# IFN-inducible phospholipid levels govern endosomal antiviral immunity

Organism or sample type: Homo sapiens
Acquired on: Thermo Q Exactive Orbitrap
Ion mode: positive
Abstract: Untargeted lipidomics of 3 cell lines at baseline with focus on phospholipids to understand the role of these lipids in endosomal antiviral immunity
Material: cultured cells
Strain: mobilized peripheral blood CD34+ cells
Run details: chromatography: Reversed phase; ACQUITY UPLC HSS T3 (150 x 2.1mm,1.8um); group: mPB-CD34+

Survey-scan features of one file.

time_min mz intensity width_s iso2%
5.13 156.0421 7.9e3 9 -
5.13 167.1181 7.6e3 237 -
5.13 258.2429 6.8e3 12 -
5.13 221.1537 6.7e3 16 -
5.13 156.0092 6.6e3 8 -
5.16 787.4601 1.1e4 18 -
5.16 183.1018 6.4e3 17 -
5.16 655.3161 5.5e4 4 -
5.16 630.4787 1.5e4 19 -
5.16 640.3458 1.2e4 8 -
5.16 183.1772 8.8e3 97 -
5.16 463.3427 8.4e3 7 -
5.16 300.2019 7.5e3 39 -
5.19 500.2773 6.6e4 4 -
5.19 528.2937 3.7e4 4 -
5.19 195.1857 5.8e4 543 -
5.19 400.3057 2.1e4 5 -
5.19 441.3321 2.0e4 6 -
5.19 528.2725 1.9e4 4 -
5.19 586.4526 1.4e4 22 -
5.19 216.0909 9.5e3 31 -
5.19 239.9778 7.8e3 85 -
5.22 231.2513 4.2e4 59 -
5.22 556.2884 2.2e4 4 -
5.22 185.1286 8.9e3 46 -
5.22 283.2268 7.5e3 24 -
5.22 228.1596 6.2e3 9 -
5.22 743.4340 1.3e4 20 -
5.22 185.1924 9.0e3 130 -
5.22 763.5312 8.0e3 22 -
5.22 155.1008 6.9e3 22 -
5.25 347.3633 4.9e4 70 -
5.25 625.3138 3.2e4 4 -
5.25 291.2529 3.1e4 4 -
5.25 655.3817 1.6e4 22 -
5.25 349.3059 1.5e4 4 -
5.25 683.4337 9.6e3 20 -
5.25 227.1642 7.8e3 28 -
5.25 333.3476 2.1e4 47 -
5.25 582.3765 1.7e4 4 -
5.25 542.4265 1.5e4 26 -
5.25 308.2796 1.4e4 4 -
5.25 727.4602 7.5e3 4 -
5.25 181.1224 6.7e3 21 -
5.28 325.2273 1.7e4 4 -
5.28 699.4080 1.7e4 18 -
5.28 248.2374 1.5e4 53 -
5.28 639.4080 1.2e4 24 -
5.28 197.1977 9.6e3 4 -
5.28 169.1775 7.5e3 18 -
5.28 183.1941 7.5e3 26 -
5.28 211.1330 7.1e3 37 -
5.28 168.1021 6.5e3 22 -
5.28 528.2935 3.8e4 4 -
5.28 452.2771 1.7e4 4 -
5.28 169.1648 1.4e4 13 -
5.28 184.1828 1.0e4 129 -
5.28 470.3690 9.0e3 20 -
5.28 288.2898 8.2e3 15 -
5.31 356.2797 1.8e4 4 -
5.31 570.3407 1.7e4 4 -
5.31 598.3353 1.6e4 4 -
5.31 820.5987 1.3e4 24 -
5.31 348.3668 1.1e4 71 -
5.31 204.9399 8.2e3 121 -
5.31 175.0012 7.0e3 8 -
5.31 268.2634 1.9e4 7 -
5.31 155.1069 9.2e3 97 -
5.31 239.9778 7.1e3 7 -
5.31 211.1441 6.5e3 22 -
5.34 494.3243 4.3e4 5 -
5.34 132.1424 3.2e4 51 -
5.34 163.1231 7.3e3 17 -
5.34 675.4792 7.0e3 11 -
5.34 235.2505 6.5e3 9 -
5.35 168.1577 7.4e3 15 -
5.35 223.1541 6.6e3 15 -
5.35 183.1131 6.3e3 11 -
5.37 247.2270 1.9e4 6 -
5.38 457.3207 9.8e3 13 -
5.38 141.0914 8.4e3 7 -
5.38 207.1382 7.3e3 9 -
5.38 200.2373 7.1e3 17 -
5.38 221.1538 6.9e3 12 -
5.38 196.1811 5.9e3 7 -
5.40 385.1783 4.6e4 16 -
5.40 732.5469 3.5e4 24 -
5.40 631.4532 1.1e4 22 -
5.40 864.6252 8.3e3 16 -
5.40 312.2533 8.0e3 6 -
5.40 588.4300 6.7e3 9 -
5.41 611.3556 2.0e4 24 -
5.41 151.1232 7.8e3 75 -
5.43 364.3422 1.8e4 4 -
5.43 444.2991 1.7e4 4 -
5.43 496.4208 1.4e4 4 -
5.43 182.1653 6.1e3 10 -
5.44 528.2936 4.6e4 5 -
5.44 655.3160 3.2e4 4 -
5.44 488.3255 2.2e4 4 -
